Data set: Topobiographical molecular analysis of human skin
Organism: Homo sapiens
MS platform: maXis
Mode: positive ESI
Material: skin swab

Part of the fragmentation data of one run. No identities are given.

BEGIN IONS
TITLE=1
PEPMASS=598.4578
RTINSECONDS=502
115.074 6
117.091 3
157.119 8
163.071 3
173.150 2
175.133 5
215.163 5
233.172 5
235.158 4
290.726 5
291.229 4
319.744 6
418.778 2
427.288 3
429.279 3
488.315 4
579.477 3
589.939 22
590.438 17
590.943 7
592.420 4
592.918 3
595.918 10
596.425 4
596.510 5
596.922 4
598.450 100
END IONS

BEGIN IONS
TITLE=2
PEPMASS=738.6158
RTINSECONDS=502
115.112 6
117.092 4
145.122 100
146.123 12
147.130 4
173.153 10
174.140 3
175.134 6
184.885 3
217.177 26
218.181 8
231.190 9
233.176 6
251.184 3
269.719 4
270.210 7
289.235 45
290.239 8
291.212 3
298.741 4
301.267 5
353.294 4
361.292 14
363.294 4
433.354 14
493.402 4
506.407 3
507.413 3
520.900 3
524.368 4
577.471 5
650.524 5
721.588 21
722.585 11
736.001 3
738.608 23
END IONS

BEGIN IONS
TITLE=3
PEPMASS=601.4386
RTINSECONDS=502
115.072 11
117.092 5
157.119 19
175.127 5
215.165 6
233.177 5
235.160 6
246.898 4
290.722 8
319.742 4
322.222 6
331.245 4
469.314 4
487.320 4
524.359 5
589.937 34
590.445 22
590.949 11
591.441 9
592.418 14
592.921 12
598.451 55
598.953 70
599.455 33
601.431 100
END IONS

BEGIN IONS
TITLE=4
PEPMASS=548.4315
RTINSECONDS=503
115.110 10
117.056 8
117.090 7
173.151 36
175.132 7
203.162 6
214.148 11
231.194 14
232.187 6
233.173 5
243.176 8
251.181 6
269.717 25
270.221 7
272.203 10
289.240 6
291.210 6
294.946 6
298.741 19
301.220 9
327.757 8
330.237 5
356.786 13
385.800 5
387.273 7
405.319 6
481.869 5
485.369 5
539.911 51
540.413 45
540.918 26
541.407 6
542.389 12
542.890 17
543.396 10
548.425 100
END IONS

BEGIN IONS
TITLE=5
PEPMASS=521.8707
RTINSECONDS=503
115.111 18
117.089 18
173.152 56
175.132 9
185.133 9
214.154 13
231.193 19
232.192 5
233.175 11
241.199 5
243.175 7
269.717 22
270.220 9
272.195 13
289.236 13
298.738 14
299.243 6
301.212 10
510.892 100
511.392 60
511.894 21
512.396 5
513.369 51
513.872 33
514.374 7
519.403 66
519.907 31
END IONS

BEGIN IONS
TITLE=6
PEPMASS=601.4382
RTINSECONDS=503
115.075 11
117.090 9
157.123 15
158.122 6
175.130 6
215.162 11
233.177 11
235.161 8
264.178 7
290.722 11
291.222 9
293.203 7
296.190 5
309.226 7
322.218 6
349.261 6
371.236 9
429.269 6
545.366 5
589.937 27
590.445 34
590.945 24
591.442 7
592.416 14
592.926 15
593.419 6
598.449 94
598.896 7
598.953 85
599.453 36
601.433 100
END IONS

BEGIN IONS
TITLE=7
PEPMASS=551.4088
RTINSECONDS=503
115.111 24
117.090 8
173.152 42
174.154 9
175.133 10
214.153 9
231.193 21
233.173 10
243.172 21
269.724 17
270.720 8
272.198 9
289.232 7
298.738 14
299.239 6
301.220 7
328.256 6
328.296 6
539.915 45
540.413 39
540.920 12
541.423 9
542.325 7
542.392 51
542.890 18
547.942 7
548.427 62
548.929 48
549.427 26
551.406 100
END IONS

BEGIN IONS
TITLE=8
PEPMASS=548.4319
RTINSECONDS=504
115.111 13
117.091 5
173.152 27
174.154 5
175.134 5
185.132 4
214.150 3
231.194 8
233.172 5
241.198 4
251.185 4
269.718 13
270.221 4
270.722 5
272.196 4
273.195 3
289.232 5
298.739 11
299.238 5
311.221 3
327.759 10
328.265 4
347.277 3
356.782 6
385.794 5
510.893 6
511.390 4
539.912 62
540.413 40
540.916 12
541.415 9
542.332 3
542.387 20
542.895 11
548.425 100
END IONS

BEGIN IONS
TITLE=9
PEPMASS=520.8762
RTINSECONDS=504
115.110 13
117.091 10
173.153 43
175.133 11
214.153 9
231.194 10
233.172 8
243.173 12
251.179 7
269.717 15
270.214 6
272.198 9
289.233 8
291.211 7
298.739 5
327.758 5
488.322 6
505.332 7
510.890 100
511.391 54
511.894 22
512.395 8
513.369 47
513.870 27
514.370 13
514.878 6
518.391 11
518.901 11
520.876 18
END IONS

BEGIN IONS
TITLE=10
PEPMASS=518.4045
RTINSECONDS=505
115.109 14
117.091 14
173.153 41
175.123 5
214.157 6
231.194 7
233.171 11
243.173 9
251.180 4
269.717 15
270.216 10
272.198 5
289.239 7
298.738 9
299.242 9
313.195 6
327.762 6
328.262 6
328.759 5
365.798 5
405.321 5
485.353 5
510.891 100
511.393 71
511.887 7
512.390 6
513.367 33
513.870 16
514.371 6
515.354 4
518.398 17
END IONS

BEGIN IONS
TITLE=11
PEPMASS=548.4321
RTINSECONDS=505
101.096 2
115.111 9
117.090 4
173.153 15
174.157 3
175.132 2
214.153 5
231.194 8
233.173 9
241.201 3
243.174 5
251.183 2
269.719 10
270.223 4
272.196 4
289.234 3
291.218 2
298.739 11
299.243 2
301.217 6
327.759 5
330.238 3
347.278 2
356.780 6
385.800 2
405.317 2
463.365 2
539.912 55
540.412 31
540.916 16
541.411 6
542.390 12
542.891 8
543.390 3
548.425 100
END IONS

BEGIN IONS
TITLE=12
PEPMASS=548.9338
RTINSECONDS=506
115.110 15
117.091 16
173.152 29
175.131 4
214.153 5
231.195 16
233.172 9
241.196 7
243.175 10
269.717 14
272.194 6
289.234 8
298.739 11
299.239 4
301.217 6
301.714 4
327.760 6
328.260 5
347.274 5
356.782 4
405.322 4
539.912 100
540.414 57
540.913 28
541.414 6
541.915 3
542.389 31
542.890 19
543.389 9
548.928 67
END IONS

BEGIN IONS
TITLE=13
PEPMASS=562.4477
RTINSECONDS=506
115.110 11
116.120 7
117.087 8
121.100 6
141.109 6
173.153 16
174.154 6
217.077 6
231.165 6
231.195 10
232.197 8
233.169 7
255.230 7
278.064 6
293.094 7
307.104 7
309.191 6
311.289 6
361.847 7
418.295 7
430.904 6
433.115 8
540.914 6
542.899 7
550.887 7
551.389 11
553.922 23
554.431 16
554.944 9
555.418 7
558.886 18
559.393 21
559.888 19
560.357 8
560.860 7
562.442 100
END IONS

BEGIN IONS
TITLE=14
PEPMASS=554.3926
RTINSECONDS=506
115.111 7
173.153 15
174.157 3
176.136 3
185.133 5
214.155 13
231.193 10
243.174 13
272.196 9
272.695 7
289.233 4
301.213 6
301.720 3
330.237 5
330.734 3
359.261 3
371.238 3
542.389 20
542.892 29
543.391 19
543.892 8
550.904 63
551.405 100
551.906 69
552.409 22
554.384 56
END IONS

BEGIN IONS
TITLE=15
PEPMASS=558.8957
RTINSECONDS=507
115.111 28
173.154 15
222.156 7
231.185 8
234.177 8
249.042 7
251.162 8
261.101 8
280.173 8
289.220 8
307.244 9
309.204 11
309.699 14
329.205 7
355.431 8
361.125 7
367.229 7
481.228 7
521.318 11
522.421 7
524.409 7
539.917 8
550.378 41
550.876 22
553.930 20
554.931 9
555.869 9
556.379 8
558.892 100
END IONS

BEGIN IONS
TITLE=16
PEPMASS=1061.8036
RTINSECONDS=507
101.097 8
115.079 8
115.109 22
116.116 6
117.090 17
141.109 7
159.137 13
173.153 95
174.153 12
175.130 13
226.950 6
231.162 7
231.192 100
232.193 16
233.171 26
249.203 16
289.237 22
290.240 8
300.810 7
326.821 7
347.276 20
348.281 11
349.257 10
366.284 7
405.324 12
406.321 14
407.300 7
423.327 11
463.361 14
483.361 7
539.400 7
582.413 6
627.407 7
713.540 7
755.561 7
774.560 7
END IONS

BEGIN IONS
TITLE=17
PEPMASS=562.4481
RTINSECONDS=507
115.076 3
115.112 8
173.152 10
174.153 4
175.133 3
231.194 7
233.174 3
263.048 3
309.705 5
405.316 3
485.240 3
539.753 3
540.411 5
542.898 3
544.345 3
550.882 7
551.374 7
551.871 8
553.927 14
554.431 14
554.935 5
558.892 14
559.387 13
559.890 15
560.361 8
560.384 9
560.866 5
560.899 3
562.440 100
END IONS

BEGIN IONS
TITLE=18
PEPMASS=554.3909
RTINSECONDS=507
115.110 8
117.090 3
173.152 16
174.155 4
185.132 4
214.153 9
231.194 10
233.172 4
243.174 11
272.195 8
272.696 6
289.233 3
301.215 7
301.718 7
330.239 5
330.737 4
427.300 4
429.279 4
542.389 15
542.891 29
543.392 22
543.893 7
544.395 3
550.902 62
551.405 100
551.906 67
552.408 27
554.384 41
END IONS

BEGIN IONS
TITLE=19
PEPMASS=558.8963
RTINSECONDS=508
115.112 9
173.151 11
181.121 5
222.151 5
231.194 9
233.201 5
249.059 6
252.160 5
280.191 6
280.691 4
289.231 7
291.216 4
309.206 11
356.781 4
399.823 4
539.908 6
550.378 28
550.875 15
551.373 10
551.879 6
553.925 25
554.422 9
554.900 5
555.382 9
555.879 7
556.397 5
558.890 100
END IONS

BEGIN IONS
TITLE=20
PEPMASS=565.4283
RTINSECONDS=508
115.110 9
117.091 5
159.142 5
173.154 17
203.142 5
231.199 6
234.178 4
282.277 5
289.235 5
347.277 6
348.281 5
399.823 5
400.809 4
425.318 5
463.373 6
496.986 4
505.291 5
521.408 6
539.910 8
540.404 8
542.387 5
553.929 21
554.429 27
554.563 4
554.932 13
555.243 6
561.872 15
562.372 11
562.440 92
562.877 8
562.945 93
563.373 7
563.443 58
565.422 100
END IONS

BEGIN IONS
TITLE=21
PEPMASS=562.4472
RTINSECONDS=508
115.111 4
117.091 8
159.142 3
163.005 3
173.152 9
174.156 4
231.194 6
233.175 6
280.184 4
289.232 4
291.214 3
309.196 3
347.273 3
348.278 2
405.312 3
445.260 3
539.907 4
540.409 4
550.375 2
550.883 5
551.382 4
551.880 3
553.928 22
554.429 20
554.934 5
558.892 12
559.389 24
559.889 16
560.392 9
560.868 7
562.442 100
END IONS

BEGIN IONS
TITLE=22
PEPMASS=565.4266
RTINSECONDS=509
115.109 5
157.122 4
169.824 4
173.150 4
214.155 4
231.196 11
232.195 5
310.311 4
347.280 5
349.268 6
389.287 4
407.813 4
521.385 5
538.336 4
539.921 11
540.411 9
542.283 5
542.388 6
543.408 4
553.925 9
554.426 23
554.932 15
555.429 12
561.191 4
561.870 12
562.372 18
562.440 79
562.867 9
562.942 100
563.317 4
563.374 5
563.445 40
563.596 5
565.420 84
END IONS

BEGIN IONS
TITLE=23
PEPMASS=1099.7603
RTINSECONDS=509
279.202 100
387.852 88
470.839 80
554.382 92
555.403 88
833.610 80
912.689 88
946.965 84
995.507 84
1077.845 76
END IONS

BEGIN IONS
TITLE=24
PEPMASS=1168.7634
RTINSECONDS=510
131.987 7
289.241 6
444.887 6
553.377 10
553.889 5
554.369 6
565.414 6
917.278 6
1081.386 6
1083.770 100
1084.094 6
1084.777 59
1085.786 15
1086.798 7
1100.743 8
1102.798 5
1107.728 5
1118.741 5
1168.748 55
END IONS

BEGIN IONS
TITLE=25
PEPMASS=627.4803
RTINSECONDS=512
115.076 32
117.091 21
157.121 60
175.143 20
235.151 22
271.197 34
274.696 25
289.233 23
290.726 25
311.236 21
319.803 21
339.294 19
347.277 20
365.134 19
377.773 19
416.312 21
542.361 20
546.355 24
547.368 21
553.379 100
553.887 82
554.393 46
554.885 22
561.358 23
564.870 19
574.351 21
618.959 78
619.460 79
619.971 71
624.938 44
625.449 44
625.942 20
END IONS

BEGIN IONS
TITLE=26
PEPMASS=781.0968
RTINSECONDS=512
115.110 9
117.093 11
118.093 5
158.120 4
173.152 13
174.157 6
175.128 8
178.139 5
231.194 10
233.173 8
249.190 5
269.720 6
298.734 5
299.242 5
311.211 4
337.097 4
357.277 4
371.242 10
553.879 5
589.380 6
749.315 5
769.444 4
775.057 4
778.592 6
778.798 5
779.554 4
781.095 100
END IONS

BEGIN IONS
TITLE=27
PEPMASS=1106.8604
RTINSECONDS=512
115.115 53
173.112 55
255.821 50
311.924 53
381.213 53
398.333 55
498.884 68
770.558 50
1084.785 39
1097.086 55
1099.261 55
1101.724 34
1102.745 100
1103.744 58
END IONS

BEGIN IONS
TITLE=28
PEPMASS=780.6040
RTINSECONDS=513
97.062 3
115.072 3
115.110 5
117.089 9
157.121 6
173.117 4
173.153 9
174.159 3
177.111 3
193.044 3
231.193 6
232.188 4
233.176 4
233.912 3
272.188 4
277.206 3
329.221 3
339.746 4
349.263 3
387.271 3
425.320 3
488.328 3
508.174 3
553.373 3
554.388 6
608.836 3
679.461 3
688.918 3
765.485 3
772.597 4
773.075 3
778.277 3
780.594 100
END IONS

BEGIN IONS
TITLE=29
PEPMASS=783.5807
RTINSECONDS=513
101.089 4
115.112 19
117.089 17
118.095 4
157.122 4
159.138 6
173.152 13
174.154 6
231.194 8
233.169 9
243.948 5
299.246 4
328.761 4
349.262 8
365.131 6
375.366 4
500.281 5
553.382 6
601.429 4
682.442 4
699.026 5
773.072 4
773.578 4
773.653 5
775.059 6
780.509 4
780.598 85
781.003 9
781.094 100
781.594 65
782.017 4
END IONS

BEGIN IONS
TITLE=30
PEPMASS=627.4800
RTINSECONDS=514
99.079 4
101.095 4
115.075 5
117.091 3
157.120 17
175.130 3
215.162 6
233.179 3
262.204 4
264.177 3
273.202 3
288.183 2
290.721 4
291.217 3
337.113 3
377.783 3
380.266 2
385.247 3
429.273 2
488.330 2
545.361 2
554.902 4
618.961 16
619.458 17
619.960 8
620.476 3
621.440 4
621.939 3
624.939 10
625.441 10
625.794 3
625.951 3
627.472 100
END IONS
